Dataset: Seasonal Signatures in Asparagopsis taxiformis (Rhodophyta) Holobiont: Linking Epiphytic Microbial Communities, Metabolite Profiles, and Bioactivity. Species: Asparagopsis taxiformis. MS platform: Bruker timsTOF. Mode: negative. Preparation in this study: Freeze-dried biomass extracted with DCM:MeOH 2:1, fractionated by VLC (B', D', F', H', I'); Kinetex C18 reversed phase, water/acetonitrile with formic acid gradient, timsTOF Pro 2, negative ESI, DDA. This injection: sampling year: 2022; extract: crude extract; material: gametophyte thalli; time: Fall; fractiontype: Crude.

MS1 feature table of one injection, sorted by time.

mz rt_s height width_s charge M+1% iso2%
525.3108 657 3.3e3 116 1 44 -
651.5206 657 3.1e3 42 - - -
845.6365 657 3.0e3 46 1 72 -
718.8962 657 3.0e3 11 - - -
740.6411 657 2.7e3 35 1 64 -
718.7226 657 2.5e3 30 - - -
718.9297 657 2.5e3 33 - - -
710.2638 657 2.5e3 13 - - -
719.7572 657 2.4e3 20 - - -
765.5558 657 2.4e3 39 - - -
669.6048 657 2.4e3 52 1 64 -
709.4898 657 2.3e3 38 - - -
718.9616 657 2.3e3 26 - - -
719.8408 657 2.3e3 31 - - -
719.8832 657 2.3e3 33 - - -
870.6670 657 2.2e3 25 - - -
719.8982 657 2.2e3 15 - - -
174.0774 657 2.2e3 45 - - -
719.9948 657 2.1e3 30 - - -
237.0988 657 2.1e3 69 - - -
343.2677 657 2.1e3 85 - - -
553.3118 657 2.0e3 51 - - -
841.6035 657 2.0e3 45 - - -
719.4478 657 1.9e3 21 3 123 -
625.3982 657 1.8e3 43 - - -
657.3344 657 1.7e3 44 - - -
720.0612 657 1.7e3 13 - - -
645.5132 657 1.6e3 34 - - -
469.2875 657 1.6e3 55 - - -
797.5571 657 1.6e3 18 - - -
554.3629 657 1.6e3 42 - - -
795.5633 657 1.6e3 22 - - -
902.6882 657 1.5e3 38 - - -
692.5762 657 1.5e3 24 - - -
578.4789 657 1.3e3 13 - - -
115.0763 657 1.3e3 31 - - -
705.6779 657 1.2e3 8 - - -
383.1751 659 3.0e3 85 - - -
719.1794 659 2.5e3 13 2 109 -
719.7131 659 2.5e3 34 3 66 -
719.9201 659 2.3e3 19 - - -
718.5324 659 2.2e3 11 2 124 -
718.8036 659 2.0e3 22 3 124 -
755.4263 659 1.9e3 45 - - -
410.0150 659 1.8e3 13 - - -
793.3478 659 1.7e3 9 - - -
618.2807 659 1.7e3 16 - - -
823.5495 659 1.7e3 12 - - -
671.3505 659 1.5e3 33 - - -
683.4225 659 1.4e3 36 - - -
704.9076 659 1.3e3 8 - - -
637.5053 659 1.3e3 30 - - -
279.8127 659 1.2e3 25 - - -
443.1417 661 3.1e3 59 - - -
550.3856 661 2.5e3 86 - - -
121.0297 661 2.2e3 61 - - -
425.1856 661 2.1e3 53 - - -
591.4312 661 1.6e3 53 - - -
615.3635 661 1.6e3 17 - - -
612.3847 661 1.5e3 34 - - -
659.3798 661 1.4e3 8 - - -
653.3597 661 1.4e3 32 - - -
585.3602 662 2.7e3 67 - - -
199.1705 662 1.9e3 81 - - -
760.6200 662 1.9e3 65 - - -
569.2828 662 1.8e3 46 - - -
733.4347 662 1.7e3 42 - - -
792.5503 662 1.6e3 17 - - -
572.3283 662 1.5e3 14 - - -
803.5797 662 1.4e3 10 - - -
196.9103 662 1.3e3 16 - - -
892.6480 662 1.2e3 13 - - -
187.8771 664 2.8e3 39 - - -
833.6772 664 2.4e3 105 - - -
605.4459 664 2.2e3 60 - - -
601.3552 664 1.8e3 46 - - -
365.2661 664 1.8e3 25 - - -
655.5068 664 1.4e3 14 - - -
831.5833 666 2.7e3 15 1 66 -
598.5416 666 2.2e3 10 - - -
103.0038 666 2.0e3 53 - - -
779.5132 666 1.6e3 21 - - -
565.4392 666 1.5e3 8 - - -
710.4933 666 1.4e3 18 - - -
793.5440 666 1.4e3 15 - - -
827.5863 666 1.3e3 11 - - -
242.7902 667 3.3e3 5 - - -
311.1177 667 2.6e3 79 - - -
817.5674 667 2.5e3 15 1 62 -
144.9649 667 2.2e3 205 - - -
486.2731 667 1.2e3 16 - - -
141.0170 668 2.9e3 49 - - -
127.0014 668 2.3e3 70 - - -
172.8431 668 2.0e3 77 - - -
218.8309 668 1.4e3 20 - - -
345.2837 668 1.1e3 8 - - -
759.6177 670 3.0e3 71 - - -
171.1029 670 1.8e3 79 - - -
659.4290 670 1.7e3 5 - - -
320.9989 670 1.7e3 8 - - -
277.1816 670 1.3e3 17 - - -
891.6496 670 1.2e3 13 - - -
749.5397 671 2.2e3 50 - - -
302.9873 671 1.7e3 8 - - -
158.9392 671 1.4e3 8 - - -
409.4050 672 2.4e3 24 - - -
761.5342 672 1.7e3 10 - - -
666.5390 672 1.6e3 22 - - -
807.5368 672 1.3e3 9 - - -
658.2823 673 2.4e3 11 - - -
607.4570 673 1.0e3 7 - - -
437.3196 675 2.3e3 6 - - -
605.4772 676 1.4e3 11 - - -
391.0213 678 2.5e3 7 - - -
326.2701 678 2.4e3 11 - - -
332.2955 678 1.6e3 7 - - -
496.2824 679 3.3e3 12 - - -
405.0368 679 2.4e3 7 - - -
556.3017 679 2.0e3 12 - - -
591.4623 679 1.6e3 20 - - -
899.5720 680 3.0e3 5 - - -
913.5877 682 2.5e3 7 - - -
479.3163 684 2.6e3 8 - - -
115.9208 693 1.8e3 44 - - -
234.9209 695 2.1e3 16 - - -
316.8899 696 2.0e3 17 - - -
314.8936 696 1.5e3 20 - - -
374.8610 697 1.7e3 14 - - -
174.9539 698 2.4e3 15 - - -
156.9435 698 1.9e3 18 - - -
416.8149 700 2.3e3 9 - - -
254.9273 700 1.3e3 11 - - -
100.9680 701 2.5e3 16 - - -
377.8552 701 1.2e3 6 - - -
239.9122 702 2.8e3 17 - - -
300.8751 702 2.5e3 10 - - -
132.9004 702 1.9e3 13 - - -
380.8483 702 1.8e3 9 - - -
436.8214 702 1.7e3 7 - - -
356.8488 702 1.6e3 12 - - -
160.9349 702 1.2e3 7 - - -
384.8366 703 1.8e3 13 - - -
382.8410 703 1.8e3 13 - - -
525.2112 703 1.3e3 8 - - -
277.8751 704 3.2e3 18 - - -
256.9229 704 1.3e3 13 - - -
354.8567 708 2.7e3 26 - - -
274.8797 709 2.4e3 15 - - -
156.9550 709 1.4e3 9 - - -
118.9420 711 1.6e3 13 - - -
180.9264 714 2.4e3 21 - - -
134.9733 714 2.3e3 74 - - -
248.8956 715 1.7e3 13 - - -
224.9068 715 1.3e3 11 - - -
188.9056 717 1.7e3 28 - - -
116.9727 718 2.6e3 16 - - -
564.7921 718 1.3e3 7 - - -
458.8279 720 2.3e3 29 - - -
498.8205 720 1.6e3 12 - - -
288.8885 721 1.7e3 12 - - -
226.8306 722 2.8e3 45 - - -
115.9208 724 1.6e3 20 - - -
238.8705 724 1.6e3 8 - - -
162.8938 725 1.7e3 12 - - -
240.8713 726 1.9e3 18 - - -
166.9575 726 1.8e3 43 - - -
556.7990 726 1.7e3 51 - - -
178.9632 726 1.4e3 26 - - -
771.7442 727 1.3e3 18 - - -
474.8485 728 2.0e3 48 - - -
142.9964 729 1.8e3 42 - - -
626.7911 729 1.4e3 19 - - -
593.8053 729 1.3e3 15 - - -
628.7717 730 2.3e3 38 - - -
138.9107 730 2.2e3 64 - - -
840.7000 730 1.9e3 32 - - -
746.7458 730 1.6e3 14 - - -
693.7649 730 1.5e3 18 - - -
246.9429 731 2.4e3 44 - - -
355.8741 731 2.4e3 32 - - -
726.7486 731 1.7e3 20 - - -
652.7906 731 1.7e3 23 - - -
381.8746 731 1.6e3 35 - - -
401.3708 731 1.5e3 12 - - -
668.7688 731 1.4e3 14 - - -
632.7947 732 3.2e3 24 - - -
417.8612 732 3.1e3 41 - - -
665.7804 732 2.9e3 23 - - -
310.9355 732 2.8e3 51 - - -
685.7768 732 2.6e3 23 - - -
522.8070 732 2.4e3 42 - - -
482.8716 732 2.2e3 34 - - -
673.7673 732 2.0e3 19 - - -
646.7870 732 1.8e3 21 - - -
303.9097 732 1.3e3 7 - - -
559.8161 733 3.1e3 23 - - -
375.8705 733 2.9e3 30 - - -
580.8131 733 2.6e3 36 - - -
562.8007 733 2.4e3 40 - - -
428.8572 733 1.8e3 31 - - -
679.7726 733 1.6e3 11 - - -
734.7360 733 1.4e3 21 - - -
414.8660 733 1.3e3 8 - - -
662.7712 733 1.3e3 10 - - -
620.7860 735 2.4e3 25 - - -
930.6897 735 2.3e3 30 - - -
373.8857 735 2.3e3 34 - - -
184.9681 735 1.9e3 35 - - -
738.7586 735 1.7e3 15 - - -
428.8378 735 1.6e3 17 - - -
395.8513 735 1.6e3 20 - - -
534.8188 735 1.6e3 31 - - -
328.8892 735 1.5e3 21 - - -
375.8566 736 2.9e3 26 - - -
284.8678 736 2.2e3 46 - - -
587.7994 736 2.1e3 25 - - -
364.8762 736 1.9e3 54 - - -
348.8888 736 1.4e3 17 - - -
758.7534 736 1.3e3 14 - - -
331.8950 736 1.2e3 15 - - -
540.8203 737 2.5e3 43 - - -
270.9429 737 2.5e3 70 - - -
295.9076 737 1.3e3 10 - - -
416.8999 738 3.3e3 28 - - -
640.7824 738 3.3e3 28 - - -
390.8321 738 1.9e3 38 - - -
456.8045 739 1.7e3 28 - - -
350.8398 740 2.3e3 41 - - -
564.7926 740 1.6e3 29 - - -
402.8711 740 1.4e3 19 - - -
629.7888 740 1.4e3 14 - - -
192.9115 741 1.9e3 41 - - -
178.9031 742 2.3e3 54 - - -
204.9710 742 2.1e3 131 - - -
156.9214 742 1.4e3 27 - - -
368.8847 744 2.2e3 46 - - -
425.8494 744 1.5e3 23 - - -
436.8406 746 2.1e3 60 - - -
670.7582 746 1.3e3 6 - - -
576.8034 747 1.1e3 19 - - -
476.8368 748 1.5e3 30 - - -
330.8791 748 1.4e3 13 - - -
470.8413 750 1.4e3 30 - - -
370.8731 754 2.1e3 77 - - -
264.9088 754 2.0e3 71 - - -
450.8339 755 1.5e3 19 - - -
224.9162 757 1.7e3 62 - - -
330.8794 772 1.4e3 19 - - -
172.9581 778 1.5e3 17 - - -
196.9039 784 1.4e3 11 - - -
154.9476 788 2.2e3 51 - - -
201.0257 790 2.5e3 45 - - -
217.0032 793 3.1e3 49 - - -
452.8150 795 1.0e3 10 - - -
142.9962 803 1.8e3 45 - - -
156.9434 808 1.8e3 50 - - -
288.8876 809 2.4e3 62 - - -
500.8155 809 2.1e3 56 - - -
364.8741 811 1.7e3 39 - - -
397.8590 811 1.4e3 15 - - -
306.8977 812 1.7e3 48 - - -
417.8574 814 1.4e3 13 - - -
344.8782 815 2.1e3 27 - - -
311.8926 815 1.6e3 19 - - -
246.9305 816 2.0e3 79 - - -
612.7970 816 1.5e3 27 - - -
506.8326 817 3.0e3 32 - - -
291.8964 817 2.0e3 33 - - -
367.8828 817 1.7e3 13 - - -
450.8399 817 1.4e3 11 - - -
347.8867 818 1.8e3 14 - - -
246.9429 818 1.7e3 39 - - -
522.8067 818 1.2e3 10 - - -
456.8349 819 1.9e3 40 - - -
546.8252 819 1.5e3 7 - - -
416.8997 821 1.6e3 15 - - -
407.0163 823 2.7e3 10 - - -
341.0446 823 1.6e3 8 - - -
512.9812 824 2.2e3 7 - - -
321.0809 824 1.9e3 6 - - -
343.0632 824 1.8e3 6 - - -
447.0095 824 1.6e3 7 - - -
472.9882 824 1.4e3 7 - - -
578.9526 825 1.3e3 5 - - -
166.9576 829 1.8e3 36 - - -
161.1007 829 1.6e3 10 - - -
184.9682 829 1.4e3 35 - - -
237.0990 830 1.3e3 5 - - -
350.8396 830 1.3e3 12 - - -
118.9518 831 2.0e3 49 - - -
244.9061 832 3.1e3 50 - - -
156.9213 833 1.6e3 31 - - -
209.1554 834 3.0e3 4 - - -
352.8633 834 2.7e3 36 - - -
392.8557 834 1.7e3 20 - - -
546.8267 834 1.2e3 8 - - -
178.9031 835 2.4e3 52 - - -
284.8680 836 1.6e3 28 - - -
311.1689 839 3.3e3 6 - - -
286.8912 839 2.1e3 36 - - -
325.1846 845 3.1e3 7 - - -
339.2002 850 3.0e3 6 - - -
274.1818 850 2.0e3 4 - - -
180.9263 850 1.6e3 31 - - -
473.2823 853 3.2e3 5 - - -
443.1417 857 2.1e3 45 - - -
221.0674 859 1.8e3 53 - - -
465.3138 860 2.3e3 57 - - -
156.9549 860 1.8e3 48 - - -
136.8921 861 1.4e3 9 - - -
383.1746 861 1.4e3 13 - - -
116.9627 861 1.1e3 8 - - -
421.1489 862 1.8e3 15 - - -
409.2656 863 3.0e3 34 - - -
468.2892 863 2.2e3 34 - - -
327.1796 863 1.8e3 27 - - -
512.3624 863 1.7e3 25 - - -
429.2473 864 2.9e3 42 - - -
453.2712 864 2.3e3 23 - - -
236.1056 864 1.2e3 12 - - -
641.5732 865 1.9e3 28 - - -
449.2945 865 1.6e3 25 - - -
172.9581 866 2.8e3 38 - - -
489.2691 866 1.5e3 29 - - -
529.4631 866 1.5e3 19 - - -
642.5763 866 1.3e3 4 - - -
519.3909 867 3.0e3 24 - - -
701.5937 867 2.3e3 28 - - -
469.2388 867 1.6e3 42 - - -
213.1862 867 1.6e3 7 - - -
704.2984 867 1.4e3 18 - - -
343.2679 868 1.6e3 25 - - -
284.2600 870 3.3e3 31 - - -
679.5488 870 2.3e3 25 - - -
617.4824 870 1.9e3 21 - - -
534.3542 870 1.4e3 21 - - -
719.3184 871 2.7e3 33 - - -
375.2939 871 2.4e3 25 - - -
587.3395 871 1.8e3 23 - - -
702.5978 871 1.6e3 12 - - -
676.2696 871 1.5e3 17 - - -
154.9476 872 2.8e3 43 - - -
465.2242 872 1.8e3 32 - - -
467.2313 874 2.4e3 39 - - -
240.0793 874 1.6e3 26 - - -
100.9337 875 1.5e3 25 - - -
677.5493 876 3.1e3 29 1 63 -
700.3245 876 2.2e3 36 - - -
299.0450 876 1.3e3 22 - - -
239.2017 878 2.6e3 7 - - -
691.2865 880 3.0e3 27 - - -
301.2178 880 3.0e3 9 - - -
116.9625 880 1.4e3 7 - - -
136.8919 881 1.5e3 15 - - -
188.9057 891 1.2e3 7 - - -
248.8960 891 1.1e3 10 - - -
